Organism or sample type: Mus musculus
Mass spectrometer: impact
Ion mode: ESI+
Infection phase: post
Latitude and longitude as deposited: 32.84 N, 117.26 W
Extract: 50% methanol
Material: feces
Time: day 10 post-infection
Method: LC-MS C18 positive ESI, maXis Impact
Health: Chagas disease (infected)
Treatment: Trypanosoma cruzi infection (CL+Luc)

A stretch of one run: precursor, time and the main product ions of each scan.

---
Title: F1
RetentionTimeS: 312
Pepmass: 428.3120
mass: [351.221, 333.209, 250.191, 249.188, 231.177, 213.167, 203.183, 151.115, 147.121, 144.107, 137.100, 135.121, 133.105, 121.106, 107.091, 95.090, 93.076, 85.034]
relInt: [18, 14, 17, 78, 22, 27, 16, 15, 37, 37, 25, 26, 28, 41, 19, 18, 17, 100]

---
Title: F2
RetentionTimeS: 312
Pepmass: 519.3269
mass: [449.299, 448.299, 447.296, 328.205, 227.157, 215.122, 200.146, 197.130, 197.113, 171.095]
relInt: [4, 26, 100, 5, 2, 5, 2, 4, 3, 2]

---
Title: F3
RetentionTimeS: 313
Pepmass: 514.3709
mass: [512.274, 447.295, 288.182, 287.178, 260.187, 259.184, 247.157, 229.157, 189.117, 175.137, 146.101, 132.078, 131.075, 117.096, 116.076, 112.117, 103.080]
relInt: [4, 72, 3, 14, 6, 44, 2, 2, 8, 5, 6, 7, 100, 6, 5, 9, 19]

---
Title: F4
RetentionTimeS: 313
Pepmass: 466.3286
mass: [448.246, 447.243, 446.786, 446.281, 437.277, 429.233, 407.245, 355.265, 306.216, 305.214, 277.220, 163.079, 161.137, 159.121, 145.106, 144.108, 123.049, 85.034]
relInt: [17, 100, 10, 18, 9, 25, 16, 29, 15, 73, 16, 8, 6, 9, 7, 12, 62, 32]

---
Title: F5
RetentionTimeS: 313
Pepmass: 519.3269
mass: [449.301, 448.299, 447.295, 260.188, 259.185]
relInt: [4, 25, 100, 3, 2]

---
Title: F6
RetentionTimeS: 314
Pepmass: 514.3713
mass: [447.295, 400.262, 288.181, 287.179, 260.187, 259.184, 229.159, 189.115, 175.139, 147.105, 146.101, 132.078, 131.075, 117.096, 116.075, 112.117, 103.080]
relInt: [78, 2, 5, 32, 16, 93, 6, 6, 3, 2, 19, 7, 100, 5, 7, 24, 15]

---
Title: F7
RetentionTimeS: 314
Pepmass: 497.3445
mass: [466.315, 465.259, 464.284, 355.270, 339.270, 317.073, 229.162, 226.185, 211.152, 208.067, 161.137, 149.137, 147.122, 132.079, 131.075, 126.028, 117.095, 103.080]
relInt: [5, 6, 17, 4, 8, 4, 4, 4, 3, 5, 4, 4, 5, 6, 100, 9, 5, 29]

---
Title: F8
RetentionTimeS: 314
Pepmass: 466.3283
mass: [448.249, 447.244, 446.781, 446.282, 437.277, 429.235, 419.266, 407.248, 373.274, 355.266, 305.216, 277.221, 173.136, 161.138, 159.121, 147.121, 123.049, 85.034]
relInt: [21, 100, 9, 17, 11, 26, 7, 9, 8, 28, 29, 9, 8, 9, 14, 7, 30, 13]

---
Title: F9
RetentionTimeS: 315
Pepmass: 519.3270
mass: [449.301, 448.298, 447.295]
relInt: [3, 23, 100]

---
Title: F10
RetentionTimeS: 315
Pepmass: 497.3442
mass: [495.308, 495.259, 464.285, 416.339, 355.267, 339.266, 317.066, 215.182, 175.140, 161.137, 132.079, 131.074, 126.027, 121.105, 117.096, 103.081, 85.071, 59.057]
relInt: [4, 4, 10, 5, 4, 5, 6, 5, 5, 4, 8, 100, 7, 4, 5, 21, 4, 5]

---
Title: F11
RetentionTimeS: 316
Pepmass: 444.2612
mass: [400.222, 279.173, 252.182, 251.179, 235.147, 233.168, 223.186, 207.152, 148.068, 140.110, 139.099, 138.096, 130.054, 124.081, 122.101, 122.064, 120.085, 107.093]
relInt: [3, 6, 9, 47, 5, 3, 2, 16, 3, 14, 8, 100, 6, 4, 2, 19, 3, 2]

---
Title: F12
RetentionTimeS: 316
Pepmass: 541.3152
mass: [427.241, 426.242, 398.247, 382.213, 280.177, 279.174, 264.146, 263.142, 252.182, 251.179, 235.148, 207.152, 140.111, 139.098, 138.096, 122.064, 120.086, 116.076]
relInt: [6, 20, 5, 5, 12, 56, 4, 21, 21, 100, 14, 15, 9, 4, 62, 6, 15, 19]

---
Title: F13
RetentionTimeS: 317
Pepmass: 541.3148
mass: [427.242, 426.241, 398.245, 331.085, 280.178, 279.173, 263.142, 252.182, 251.179, 235.148, 207.153, 140.111, 139.099, 138.096, 131.076, 122.065, 120.085, 116.076]
relInt: [7, 20, 5, 4, 11, 52, 21, 18, 100, 9, 18, 10, 8, 64, 5, 7, 16, 20]

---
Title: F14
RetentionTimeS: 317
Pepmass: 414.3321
mass: [395.335, 387.206, 235.208, 217.198, 213.166, 161.137, 159.123, 147.122, 145.107, 144.106, 135.121, 133.107, 109.105, 107.091, 95.090, 85.034, 83.089, 81.074]
relInt: [14, 26, 18, 14, 13, 17, 19, 20, 18, 19, 15, 22, 17, 15, 16, 100, 13, 17]

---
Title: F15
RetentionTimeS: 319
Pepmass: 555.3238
mass: [553.296, 426.272, 394.297, 392.279, 333.210, 243.148, 189.168, 164.042, 160.046, 144.107, 133.105, 130.090, 130.054, 122.032, 119.090, 105.075, 91.060, 85.034]
relInt: [17, 29, 17, 20, 78, 19, 100, 34, 23, 66, 33, 26, 97, 38, 46, 31, 20, 44]

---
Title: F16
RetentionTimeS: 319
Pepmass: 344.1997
mass: [284.174, 280.180, 258.156, 240.199, 240.152, 239.150, 222.191, 187.041, 155.148, 139.025, 133.106, 121.106, 119.091, 97.017, 95.088, 93.076, 81.076, 79.058]
relInt: [9, 7, 8, 16, 18, 100, 48, 14, 24, 9, 9, 11, 15, 10, 8, 7, 10, 7]

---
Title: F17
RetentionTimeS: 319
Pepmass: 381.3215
mass: [364.302, 363.303, 347.281, 346.277, 292.231, 276.207, 275.203, 257.193, 247.210, 177.095, 175.115, 165.094, 163.079, 151.080, 149.101, 147.085, 135.085, 72.087]
relInt: [17, 85, 20, 100, 33, 10, 30, 17, 14, 9, 13, 14, 44, 54, 15, 13, 14, 8]

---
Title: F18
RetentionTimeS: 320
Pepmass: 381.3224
mass: [364.305, 363.303, 347.279, 346.278, 292.231, 276.207, 275.205, 257.193, 247.209, 175.117, 165.095, 164.079, 163.079, 151.080, 149.100, 147.085, 135.085, 72.086]
relInt: [18, 100, 22, 81, 36, 10, 37, 20, 18, 12, 16, 11, 54, 62, 14, 10, 28, 11]

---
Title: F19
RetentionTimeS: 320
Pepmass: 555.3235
mass: [426.268, 394.297, 333.209, 203.183, 189.168, 164.041, 160.047, 147.120, 145.108, 144.107, 133.105, 130.091, 130.054, 122.032, 119.090, 105.074, 91.060, 85.034]
relInt: [17, 21, 54, 18, 99, 20, 15, 15, 14, 52, 20, 16, 100, 23, 49, 17, 21, 44]

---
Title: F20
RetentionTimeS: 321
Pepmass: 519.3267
mass: [517.303, 516.316, 500.341, 449.300, 448.298, 448.235, 447.295, 446.282, 445.280, 389.255, 383.297, 353.200, 188.075, 173.136, 165.096, 159.121, 151.082, 133.105]
relInt: [70, 2, 2, 4, 26, 2, 100, 13, 43, 2, 2, 3, 4, 3, 3, 2, 2, 2]

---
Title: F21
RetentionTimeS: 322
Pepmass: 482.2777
mass: [353.203, 335.193, 317.185, 290.197, 289.195, 279.173, 245.168, 189.150, 188.148, 177.114, 176.111, 169.138, 160.079, 158.101, 132.085, 126.132, 120.085, 86.102]
relInt: [39, 43, 17, 19, 84, 12, 19, 8, 34, 15, 100, 19, 13, 41, 9, 8, 10, 21]

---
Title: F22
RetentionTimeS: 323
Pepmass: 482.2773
mass: [354.208, 353.203, 336.196, 335.192, 317.183, 290.197, 289.194, 279.174, 245.168, 241.157, 188.148, 177.114, 176.111, 169.138, 160.081, 158.101, 120.087, 86.102]
relInt: [13, 81, 18, 100, 25, 16, 60, 9, 19, 16, 36, 10, 81, 16, 11, 28, 9, 19]

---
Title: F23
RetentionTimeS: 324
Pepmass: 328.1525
mass: [298.135, 289.131, 275.133, 269.131, 268.124, 259.120, 257.120, 247.120, 245.122, 239.118, 238.114, 229.106, 227.113, 216.118, 215.112, 209.111, 208.103, 202.104]
relInt: [91, 9, 17, 13, 100, 29, 23, 11, 34, 14, 78, 18, 11, 12, 21, 13, 25, 9]

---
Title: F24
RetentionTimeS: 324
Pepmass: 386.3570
mass: [371.262, 368.337, 367.335, 353.249, 351.312, 350.308, 332.297, 159.121, 147.121, 145.104, 135.121, 133.106, 121.107, 109.106, 107.090, 105.075, 95.091, 72.087]
relInt: [6, 12, 50, 8, 28, 100, 8, 5, 3, 5, 6, 4, 4, 6, 6, 4, 6, 10]

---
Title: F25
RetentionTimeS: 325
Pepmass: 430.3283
mass: [356.270, 355.266, 353.234, 325.241, 288.229, 287.225, 269.214, 251.205, 223.209, 205.199, 153.132, 149.137, 144.106, 135.122, 121.106, 109.105, 95.091, 85.034]
relInt: [10, 12, 12, 28, 12, 58, 8, 10, 20, 16, 7, 10, 23, 13, 9, 8, 9, 100]

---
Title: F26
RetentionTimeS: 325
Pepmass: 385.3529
mass: [383.245, 368.335, 367.334, 353.253, 351.312, 350.308, 332.297, 159.121, 149.137, 147.123, 145.107, 121.107, 109.105, 98.065, 95.091, 93.076, 81.076, 72.087]
relInt: [4, 10, 57, 4, 23, 100, 12, 4, 3, 5, 3, 5, 6, 4, 7, 3, 3, 8]

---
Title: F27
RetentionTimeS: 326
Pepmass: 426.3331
mass: [411.224, 374.279, 373.277, 356.269, 355.266, 337.253, 287.226, 261.189, 247.173, 245.156, 213.168, 161.137, 159.121, 147.122, 145.105, 133.105, 107.091, 85.034]
relInt: [6, 9, 37, 28, 100, 6, 7, 8, 12, 7, 11, 10, 7, 11, 8, 6, 6, 14]

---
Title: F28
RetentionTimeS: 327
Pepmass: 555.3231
mass: [426.273, 394.298, 378.266, 334.212, 333.209, 274.114, 243.150, 231.177, 203.184, 189.168, 183.069, 164.042, 144.107, 133.106, 130.091, 122.032, 119.090, 85.034]
relInt: [14, 16, 21, 21, 100, 27, 17, 14, 21, 37, 21, 21, 49, 19, 50, 29, 21, 85]

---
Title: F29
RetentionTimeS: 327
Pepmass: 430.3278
mass: [412.227, 411.224, 374.282, 373.276, 357.271, 356.270, 355.265, 325.240, 287.226, 223.209, 213.168, 161.137, 159.122, 147.121, 145.107, 144.106, 135.122, 85.034]
relInt: [8, 28, 9, 12, 12, 62, 100, 13, 20, 9, 10, 12, 11, 10, 10, 8, 8, 35]

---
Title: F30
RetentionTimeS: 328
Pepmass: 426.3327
mass: [411.222, 373.276, 357.272, 356.270, 355.266, 337.256, 273.190, 261.188, 247.171, 245.157, 227.184, 213.167, 199.152, 185.138, 161.138, 159.121, 147.121, 145.105]
relInt: [6, 13, 4, 26, 100, 5, 3, 5, 6, 8, 4, 8, 4, 3, 4, 6, 6, 4]

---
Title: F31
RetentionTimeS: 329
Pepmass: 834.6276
mass: [817.582, 432.284, 431.278, 427.327, 426.324, 392.288, 391.287, 375.282, 374.281, 373.276, 357.273, 356.269, 355.265, 337.259]
relInt: [3, 2, 24, 9, 31, 3, 8, 3, 27, 100, 3, 23, 89, 2]

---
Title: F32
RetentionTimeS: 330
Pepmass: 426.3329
mass: [374.281, 373.275, 356.270, 355.265, 247.172, 245.157, 227.182, 227.146, 213.166, 211.151, 161.135, 159.122, 147.120, 145.106, 135.121, 133.107, 119.090, 107.091]
relInt: [6, 14, 24, 100, 6, 9, 6, 5, 10, 6, 8, 9, 7, 8, 6, 6, 6, 6]

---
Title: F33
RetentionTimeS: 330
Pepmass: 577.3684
mass: [507.343, 506.339, 505.336, 464.256, 318.190, 317.188, 290.197, 289.194, 273.162, 263.142, 245.169, 188.147, 176.111, 169.138, 158.101, 131.076, 120.084, 116.076]
relInt: [3, 26, 100, 3, 3, 16, 7, 40, 6, 15, 7, 6, 14, 4, 3, 3, 8, 8]

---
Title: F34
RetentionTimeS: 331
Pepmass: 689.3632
mass: [687.446, 480.282, 464.274, 463.270, 462.269, 355.270, 352.156, 338.258, 337.256, 319.240, 309.263, 227.148, 208.067, 192.070, 177.057, 174.060, 146.065, 126.025]
relInt: [5, 4, 9, 25, 100, 5, 5, 12, 32, 4, 5, 7, 5, 18, 11, 6, 12, 17]

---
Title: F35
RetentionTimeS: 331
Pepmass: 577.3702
mass: [507.341, 506.340, 505.336, 317.189, 289.195, 263.142, 131.075]
relInt: [4, 29, 100, 3, 8, 2, 2]

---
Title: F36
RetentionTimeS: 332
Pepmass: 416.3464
mass: [397.312, 339.253, 227.185, 213.168, 199.152, 173.137, 161.133, 159.122, 157.105, 147.122, 144.106, 135.121, 133.104, 121.107, 109.107, 97.106, 95.091, 85.034]
relInt: [52, 30, 21, 31, 18, 18, 19, 37, 20, 28, 23, 25, 22, 24, 22, 19, 31, 100]

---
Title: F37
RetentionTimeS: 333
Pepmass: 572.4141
mass: [505.337, 247.158, 189.115, 175.137, 132.079, 131.075, 117.096, 103.080]
relInt: [52, 2, 6, 5, 8, 100, 7, 18]

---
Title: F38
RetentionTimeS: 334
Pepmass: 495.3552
mass: [493.334, 492.340, 477.336, 432.314, 334.238, 331.228, 256.173, 255.174, 210.153, 183.189, 166.163, 163.080, 133.104, 130.091, 128.111, 128.075, 123.049, 84.087]
relInt: [18, 13, 28, 28, 14, 23, 17, 100, 12, 29, 11, 14, 11, 14, 11, 19, 14, 11]

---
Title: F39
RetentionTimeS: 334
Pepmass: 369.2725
mass: [355.268, 351.345, 351.182, 334.317, 254.207, 245.154, 227.146, 185.135, 183.120, 161.136, 157.105, 147.121, 145.108, 135.120, 133.105, 131.088, 123.122, 93.075]
relInt: [100, 23, 26, 57, 29, 27, 28, 36, 31, 25, 23, 39, 32, 52, 39, 35, 26, 30]

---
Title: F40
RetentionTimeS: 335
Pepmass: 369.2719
mass: [367.247, 355.263, 351.341, 334.316, 247.169, 245.155, 213.170, 211.152, 185.138, 159.122, 157.106, 147.123, 145.104, 133.105, 121.106, 119.090, 109.104, 107.091]
relInt: [32, 100, 33, 86, 25, 28, 32, 29, 37, 34, 36, 53, 47, 34, 76, 29, 50, 68]

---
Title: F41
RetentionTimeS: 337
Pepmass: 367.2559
mass: [365.266, 334.316, 165.093, 147.122, 145.107, 133.109, 119.090, 109.105, 107.091, 95.092]
relInt: [100, 74, 48, 65, 53, 63, 61, 66, 81, 66]

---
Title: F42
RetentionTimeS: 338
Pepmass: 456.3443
mass: [379.249, 361.239, 278.222, 277.219, 259.209, 165.131, 161.137, 149.137, 147.121, 144.107, 135.121, 133.105, 121.106, 109.106, 107.090, 95.090, 85.034, 81.076]
relInt: [18, 18, 13, 68, 15, 9, 11, 13, 13, 32, 32, 10, 29, 9, 10, 10, 100, 9]

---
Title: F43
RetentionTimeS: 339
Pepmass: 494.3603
mass: [492.333, 491.338, 436.281, 435.276, 335.251, 334.247, 333.245, 306.251, 305.250, 165.094, 163.081, 149.063, 144.106, 137.065, 124.053, 123.048, 86.037, 85.034]
relInt: [14, 7, 7, 20, 4, 25, 100, 4, 23, 5, 6, 8, 17, 4, 7, 73, 5, 46]

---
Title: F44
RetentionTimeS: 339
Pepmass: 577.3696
mass: [575.341, 507.346, 506.336, 505.335, 504.322, 503.321, 496.355, 495.352, 494.349, 436.278, 435.275, 334.248, 333.245, 305.248, 144.104, 123.048, 85.034]
relInt: [30, 2, 7, 34, 3, 11, 9, 45, 100, 4, 11, 9, 34, 7, 3, 16, 9]

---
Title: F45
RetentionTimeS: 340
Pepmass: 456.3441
mass: [379.250, 361.240, 278.222, 277.220, 259.210, 241.198, 159.121, 149.137, 147.121, 145.107, 144.106, 135.121, 121.106, 109.105, 107.091, 95.091, 93.075, 85.034]
relInt: [19, 19, 11, 59, 17, 8, 10, 13, 16, 9, 30, 28, 31, 8, 11, 11, 8, 100]

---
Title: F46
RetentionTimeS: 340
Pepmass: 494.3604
mass: [492.330, 491.334, 436.278, 435.279, 334.249, 333.245, 305.249, 165.097, 163.081, 159.119, 157.105, 145.106, 144.106, 137.065, 124.054, 123.049, 121.104, 85.034]
relInt: [13, 9, 8, 16, 24, 100, 21, 6, 7, 8, 6, 7, 11, 9, 7, 87, 6, 43]

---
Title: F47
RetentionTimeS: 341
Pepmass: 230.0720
mass: [215.042, 204.033, 203.038, 202.075, 202.036, 197.088, 196.080, 186.042, 184.080, 174.041, 170.061, 169.056, 158.065, 156.086, 147.031, 140.053, 130.034, 129.074]
relInt: [8, 6, 9, 6, 100, 15, 5, 6, 6, 30, 14, 41, 33, 8, 6, 6, 19, 6]

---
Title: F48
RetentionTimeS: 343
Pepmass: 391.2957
mass: [373.278, 356.271, 355.265, 337.257, 327.270, 309.260, 215.183, 213.166, 201.165, 199.152, 173.137, 161.136, 159.122, 147.120, 145.105, 133.106, 121.106, 107.089]
relInt: [30, 29, 100, 35, 54, 35, 32, 25, 28, 26, 30, 35, 61, 42, 43, 53, 26, 31]

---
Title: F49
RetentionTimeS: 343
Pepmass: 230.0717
mass: [215.044, 203.038, 202.072, 202.036, 197.088, 184.081, 184.025, 175.030, 174.042, 170.065, 169.057, 161.047, 158.065, 156.085, 147.031, 140.054, 131.038, 130.035]
relInt: [8, 9, 10, 100, 9, 7, 6, 4, 16, 8, 50, 4, 41, 12, 6, 6, 4, 12]

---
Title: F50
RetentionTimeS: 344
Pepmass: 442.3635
mass: [365.270, 264.244, 263.241, 245.229, 161.136, 149.137, 147.122, 144.106, 135.122, 133.106, 121.106, 109.106, 97.105, 95.091, 86.037, 85.034, 83.091, 81.075]
relInt: [6, 3, 6, 5, 5, 4, 5, 26, 5, 4, 6, 7, 4, 6, 5, 100, 4, 4]

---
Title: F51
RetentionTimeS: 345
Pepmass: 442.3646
mass: [365.272, 263.240, 245.229, 161.137, 149.137, 147.121, 144.106, 135.122, 133.105, 123.121, 121.105, 109.105, 97.106, 95.091, 86.037, 85.034, 83.091, 81.076]
relInt: [4, 8, 4, 4, 4, 3, 25, 5, 4, 4, 4, 7, 5, 7, 7, 100, 4, 5]

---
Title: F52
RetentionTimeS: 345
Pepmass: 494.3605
mass: [436.282, 435.277, 371.260, 351.256, 335.252, 334.248, 333.245, 306.254, 305.251, 165.094, 163.081, 149.064, 144.106, 137.065, 124.052, 123.049, 111.050, 85.034]
relInt: [7, 22, 3, 3, 3, 29, 100, 6, 21, 7, 6, 3, 16, 4, 7, 89, 3, 45]

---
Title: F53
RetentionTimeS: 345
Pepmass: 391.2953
mass: [373.276, 356.271, 355.266, 337.257, 327.271, 215.184, 213.166, 201.168, 199.154, 173.136, 161.136, 159.121, 147.121, 145.105, 135.121, 121.106, 107.090, 85.034]
relInt: [25, 24, 100, 26, 19, 22, 16, 16, 24, 31, 29, 57, 34, 23, 26, 20, 18, 41]

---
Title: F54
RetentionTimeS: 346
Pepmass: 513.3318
mass: [511.305, 510.273, 496.310, 495.309, 493.293, 465.253, 427.246, 392.120, 371.188, 343.194, 342.182, 328.194, 327.197, 209.119, 165.094, 133.106, 109.106, 95.091]
relInt: [100, 4, 6, 10, 4, 3, 5, 9, 5, 3, 3, 5, 21, 6, 4, 4, 6, 4]

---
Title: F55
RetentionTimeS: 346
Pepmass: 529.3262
mass: [527.302, 526.289, 514.359, 512.319, 511.308, 509.281, 413.267, 355.266, 329.178, 225.106, 196.107, 195.103, 161.136, 159.121, 151.081, 145.106, 121.109, 86.101]
relInt: [100, 5, 6, 8, 18, 6, 7, 11, 9, 7, 8, 42, 4, 5, 5, 5, 5, 5]

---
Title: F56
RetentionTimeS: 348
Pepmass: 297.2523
mass: [279.235, 261.224, 161.137, 151.117, 149.137, 147.122, 135.121, 133.106, 123.121, 121.106, 119.091, 109.106, 107.090, 105.074, 95.091, 93.075, 81.075, 67.060]
relInt: [18, 21, 23, 18, 18, 18, 33, 24, 18, 28, 30, 54, 30, 18, 100, 31, 60, 24]

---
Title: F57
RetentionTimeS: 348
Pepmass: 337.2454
mass: [335.222, 215.145, 145.104, 136.057, 96.097, 95.091, 93.073]
relInt: [100, 14, 28, 25, 12, 15, 12]

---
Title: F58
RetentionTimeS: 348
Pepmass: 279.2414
mass: [261.223, 161.137, 159.121, 147.121, 145.106, 135.121, 123.121, 121.106, 119.090, 109.106, 107.090, 106.071, 105.073, 95.090, 93.076, 91.060, 81.076, 79.060]
relInt: [21, 25, 18, 30, 23, 33, 20, 25, 26, 66, 33, 16, 15, 100, 49, 30, 72, 36]

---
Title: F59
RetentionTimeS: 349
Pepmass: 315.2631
mass: [279.237, 261.225, 161.137, 155.111, 147.121, 145.106, 135.121, 133.106, 123.122, 121.106, 119.090, 109.106, 107.090, 95.091, 93.075, 81.076, 79.060, 67.060]
relInt: [24, 26, 21, 20, 27, 19, 50, 27, 31, 41, 20, 87, 37, 100, 37, 77, 23, 19]

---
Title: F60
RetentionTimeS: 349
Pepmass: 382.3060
mass: [353.202, 255.160, 221.192, 165.133, 161.138, 153.131, 151.116, 144.106, 135.120, 133.106, 123.121, 123.086, 121.106, 119.090, 109.106, 107.091, 85.034, 81.075]
relInt: [8, 15, 6, 8, 7, 22, 9, 31, 9, 9, 26, 11, 13, 11, 40, 16, 100, 12]

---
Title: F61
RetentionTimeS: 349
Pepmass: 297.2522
mass: [279.235, 161.138, 151.116, 147.121, 145.105, 135.122, 133.107, 131.090, 121.106, 109.106, 107.091, 105.074, 97.105, 95.091, 93.075, 91.060, 81.075, 79.060]
relInt: [19, 18, 13, 20, 17, 31, 20, 16, 41, 49, 37, 14, 14, 100, 45, 16, 74, 19]

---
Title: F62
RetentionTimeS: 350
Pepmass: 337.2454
mass: [335.223, 335.190, 199.151, 135.121, 133.106, 124.121, 119.088, 109.106, 95.091]
relInt: [100, 11, 11, 11, 12, 14, 12, 9, 8]

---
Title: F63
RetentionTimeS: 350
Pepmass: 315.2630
mass: [279.235, 161.137, 149.136, 147.121, 145.107, 135.122, 133.107, 123.122, 121.106, 119.090, 109.106, 107.090, 105.075, 95.091, 93.074, 91.060, 81.076, 79.061]
relInt: [24, 25, 21, 35, 17, 50, 27, 24, 54, 23, 100, 47, 25, 93, 49, 18, 77, 24]

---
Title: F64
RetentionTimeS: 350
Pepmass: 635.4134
mass: [565.383, 564.380, 563.379, 131.074]
relInt: [5, 30, 100, 4]

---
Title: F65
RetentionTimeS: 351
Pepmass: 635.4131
mass: [565.382, 564.381, 563.378, 131.074]
relInt: [5, 32, 100, 5]

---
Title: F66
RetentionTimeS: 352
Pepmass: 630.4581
mass: [563.378, 397.356, 305.195, 247.158, 189.115, 175.138, 132.079, 131.075, 117.096, 103.080]
relInt: [36, 3, 2, 3, 8, 8, 9, 100, 11, 16]

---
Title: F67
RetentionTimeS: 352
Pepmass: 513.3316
mass: [511.306, 496.308, 495.314, 467.271, 465.256, 449.256, 447.246, 431.243, 427.251, 413.306, 413.236, 327.192, 230.162, 209.118, 204.143, 191.113, 133.105, 109.105]
relInt: [100, 5, 15, 16, 17, 14, 13, 11, 8, 5, 13, 5, 5, 4, 5, 4, 6, 6]

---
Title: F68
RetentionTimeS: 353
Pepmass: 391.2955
mass: [356.271, 355.266, 337.256, 310.264, 309.260, 227.183, 215.183, 213.168, 201.167, 199.152, 161.137, 159.121, 149.137, 147.121, 145.105, 133.105, 121.106, 107.090]
relInt: [15, 59, 20, 25, 100, 14, 20, 21, 15, 29, 14, 16, 23, 15, 61, 12, 12, 11]

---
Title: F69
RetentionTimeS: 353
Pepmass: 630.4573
mass: [627.365, 563.379, 536.233, 401.256, 305.201, 247.153, 189.117, 175.134, 132.079, 131.075, 117.096, 104.083, 103.081, 101.102]
relInt: [2, 40, 2, 2, 2, 6, 13, 6, 10, 100, 7, 2, 17, 2]

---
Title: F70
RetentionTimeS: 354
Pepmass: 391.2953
mass: [356.270, 355.266, 337.256, 310.265, 309.260, 227.183, 215.183, 213.167, 201.168, 199.152, 161.137, 159.122, 149.136, 147.121, 145.106, 133.105, 119.090, 109.106]
relInt: [14, 47, 22, 23, 100, 13, 23, 18, 15, 22, 13, 13, 19, 17, 59, 10, 11, 9]

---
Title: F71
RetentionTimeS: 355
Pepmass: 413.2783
mass: [395.364, 395.299, 378.338, 357.283, 335.191, 255.211, 252.190, 227.183, 161.137, 159.119, 145.105, 135.122, 133.105, 119.091, 109.105, 107.091, 95.090, 81.076]
relInt: [98, 59, 49, 51, 60, 77, 82, 50, 79, 100, 70, 83, 75, 54, 97, 54, 63, 49]

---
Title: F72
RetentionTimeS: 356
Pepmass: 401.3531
mass: [384.339, 383.334, 365.323, 215.183, 203.183, 201.167, 175.154, 173.136, 161.137, 159.121, 149.136, 147.121, 135.121, 133.106, 121.106, 109.105, 107.090, 95.089]
relInt: [34, 100, 36, 44, 31, 60, 45, 33, 63, 37, 31, 75, 66, 37, 60, 45, 37, 32]

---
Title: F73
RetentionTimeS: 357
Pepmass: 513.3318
mass: [511.302, 495.305, 449.257, 427.251, 343.192, 342.188, 249.129, 222.135, 221.132, 173.138, 165.096, 153.072, 152.083, 151.080, 147.121, 124.045, 116.077, 95.091]
relInt: [100, 8, 5, 5, 5, 5, 7, 5, 27, 5, 6, 7, 4, 8, 4, 19, 4, 5]

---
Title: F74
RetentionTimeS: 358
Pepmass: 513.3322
mass: [511.305, 511.224, 465.250, 427.248, 413.311, 365.181, 277.217, 275.206, 221.131, 209.122, 189.097, 165.092, 151.078, 124.044, 123.085, 120.088, 119.089, 109.106]
relInt: [100, 5, 8, 5, 7, 5, 6, 5, 14, 5, 5, 8, 9, 34, 6, 5, 7, 5]
